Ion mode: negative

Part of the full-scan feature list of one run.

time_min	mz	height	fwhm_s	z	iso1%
15.76	492.112	1.0e2	10	-	-
15.79	492.105	9.6e1	11	1	36
15.82	494.103	9.9e1	18	1	35
15.88	887.688	1.4e2	20	-	-
15.96	902.681	1.3e2	13	-	-
15.96	453.328	9.1e1	5	-	-
15.97	467.315	4.4e2	7	1	34
15.98	684.531	1.1e2	10	-	-
16.02	655.504	2.0e2	15	-	-
16.07	684.521	2.0e2	5	-	-
16.08	656.511	1.0e2	10	-	-
16.10	888.690	9.3e1	18	-	-
16.13	902.674	1.9e2	14	-	-
16.20	683.500	1.1e3	13	1	50
16.20	481.330	1.5e2	6	-	-
16.22	405.266	1.6e2	49	-	-
16.22	808.368	1.5e2	18	1	61
16.24	685.509	1.9e2	14	-	-
16.29	572.424	1.9e3	17	1	41
16.33	888.695	9.3e1	5	-	-
16.34	902.678	2.0e2	77	1	58
16.34	495.339	1.2e2	6	1	36
16.36	197.807	1.6e2	107	-	-
16.41	162.839	1.3e2	54	-	-
16.41	195.810	1.4e2	58	-	-
16.42	160.841	1.4e2	60	-	-
16.43	423.325	1.3e2	5	1	32
16.44	713.481	1.2e2	6	-	-
16.46	495.311	6.7e2	6	1	36
16.46	711.495	1.3e2	6	-	-
16.46	888.700	9.5e1	4	-	-
16.47	901.674	2.9e2	70	-	-
16.47	1050.802	1.0e2	12	-	-
16.48	713.475	9.3e1	6	1	68
16.49	888.683	9.8e1	10	-	-
16.51	134.895	1.2e2	5	-	-
16.52	1050.788	1.5e2	12	-	-
16.52	613.461	1.1e2	11	1	50
16.52	509.343	1.0e2	5	-	-
16.53	523.341	2.2e2	6	1	34
16.56	263.163	9.3e1	27	-	-
16.59	451.316	1.5e3	5	1	40
16.60	405.266	1.6e2	55	-	-
16.64	887.686	1.5e2	44	1	67
16.65	465.334	9.6e1	12	1	44
16.67	888.679	1.0e2	10	-	-
16.70	915.675	1.3e2	6	-	-
16.73	887.686	1.5e2	13	-	-
16.81	697.505	1.9e2	16	1	57
16.84	465.337	1.5e2	14	-	-
16.84	467.325	1.0e2	20	-	-
16.84	929.679	9.4e1	4	-	-
16.85	669.513	1.5e2	18	-	-
16.85	1077.785	1.3e2	57	1	73
16.85	573.431	1.2e2	17	1	26
16.85	495.323	9.9e1	7	-	-
16.85	1119.834	9.2e1	12	1	82
16.86	915.676	1.7e2	17	-	-
16.87	684.504	1.2e2	5	-	-
16.87	888.686	1.2e2	25	-	-
16.88	1063.774	1.2e2	20	-	-
16.90	437.337	8.8e2	4	1	34
16.90	481.343	1.0e2	4	-	-
16.92	1119.832	9.6e1	36	-	-
16.93	917.674	1.0e2	9	-	-
17.01	495.343	3.1e2	5	1	40
17.05	465.326	2.4e3	3	-	-
17.05	466.335	1.0e3	4	-	-
17.06	1049.793	6.0e2	48	1	78
17.06	699.500	3.3e2	8	1	52
17.06	697.514	3.2e2	9	1	58
17.06	452.404	1.5e2	4	1	23
17.08	479.314	6.5e2	3	1	43
17.09	1064.781	1.3e2	21	-	-
17.11	917.690	9.7e1	3	-	-
17.12	200.857	9.5e1	27	-	-
17.13	481.328	8.2e2	6	1	34
17.14	100.931	2.6e2	111	-	-
17.14	887.680	1.4e2	12	-	-
17.17	527.443	3.6e2	10	1	39
17.18	451.349	9.0e2	3	-	-
17.18	452.358	3.3e2	3	-	-
17.19	466.341	1.2e2	8	-	-
17.20	528.446	1.4e2	10	-	-
17.20	903.681	9.4e1	15	-	-
17.23	669.519	1.2e3	7	1	52
17.23	405.267	1.3e2	30	-	-
17.26	683.500	1.6e2	4	-	-
17.26	1064.773	1.0e2	11	-	-
17.26	1078.793	9.0e1	24	-	-
17.33	466.337	9.6e1	4	-	-
17.34	943.719	9.4e1	7	1	68
17.34	1077.776	9.3e1	4	-	-
17.35	699.511	1.4e2	8	-	-
17.37	1064.780	9.4e1	20	-	-
17.38	697.513	4.6e2	8	1	58
17.38	115.916	4.6e2	155	-	-
17.38	683.505	1.9e2	31	-	-
17.39	901.674	3.0e2	26	-	-
17.39	641.495	9.2e1	5	-	-
17.41	467.319	1.9e2	7	1	34
17.43	915.668	4.6e2	20	1	76
17.43	195.810	1.0e2	42	-	-
17.44	699.497	9.1e1	7	-	-
17.45	885.674	3.7e2	14	1	74
17.45	918.671	1.2e2	15	-	-
17.47	1077.776	1.0e2	9	-	-
17.49	887.672	2.9e2	21	-	-
17.50	197.806	1.3e2	5	-	-
17.53	929.688	1.1e2	30	1	79
17.55	871.660	1.2e2	11	1	72
17.57	669.490	7.0e2	5	1	49
17.60	685.515	2.5e2	7	1	47
17.61	529.425	2.5e2	7	-	-
17.61	132.867	1.7e2	11	-	-
17.61	134.862	1.6e2	5	-	-
17.61	223.800	9.1e1	6	-	-
17.65	902.691	2.2e2	24	-	-
17.65	465.337	1.5e2	14	1	34
17.68	719.466	1.1e2	4	-	-
17.69	697.480	1.5e3	5	1	49
17.70	903.685	1.1e2	6	-	-
17.72	134.890	4.5e2	50	-	-
17.73	901.685	3.4e2	24	-	-
17.75	613.429	1.2e2	7	1	58
17.78	684.511	9.5e1	12	-	-
17.78	887.686	4.3e2	8	1	70
17.78	136.890	2.2e2	46	1	12
17.82	102.909	4.9e2	2	-	-
17.82	140.867	3.9e2	2	-	-
17.82	104.909	3.5e2	2	-	-
17.83	170.827	1.3e3	2	-	-
17.83	172.826	1.1e3	2	-	-
17.83	174.828	6.2e2	3	-	-
17.83	322.759	4.4e2	2	-	-
17.83	112.984	1.1e2	108	-	-
17.83	320.736	1.1e2	3	-	-
17.83	176.827	2.0e2	4	-	-
17.83	314.736	1.3e2	4	-	-
17.84	116.927	2.1e2	5	1	12
17.84	127.871	1.2e2	8	-	-
17.84	141.868	9.3e1	5	-	-
17.85	241.797	9.5e1	4	-	-
17.85	302.710	9.1e1	4	-	-
17.86	197.792	1.2e3	2	-	-
17.86	160.830	1.0e3	2	-	-
17.86	162.828	9.8e2	2	-	-
17.86	164.832	5.7e2	3	-	-
17.86	158.846	1.7e2	3	-	-
17.86	193.816	1.6e2	3	-	-
17.88	170.833	2.4e2	6	-	-
17.88	269.741	9.7e1	5	-	-
17.91	125.873	1.8e2	8	-	-
17.93	126.881	1.0e2	10	-	-
17.99	102.949	1.0e2	6	-	-
18.02	307.857	9.0e1	8	-	-
18.04	102.947	1.2e2	14	-	-
18.05	263.864	9.1e1	9	-	-
18.11	190.926	8.9e1	4	-	-
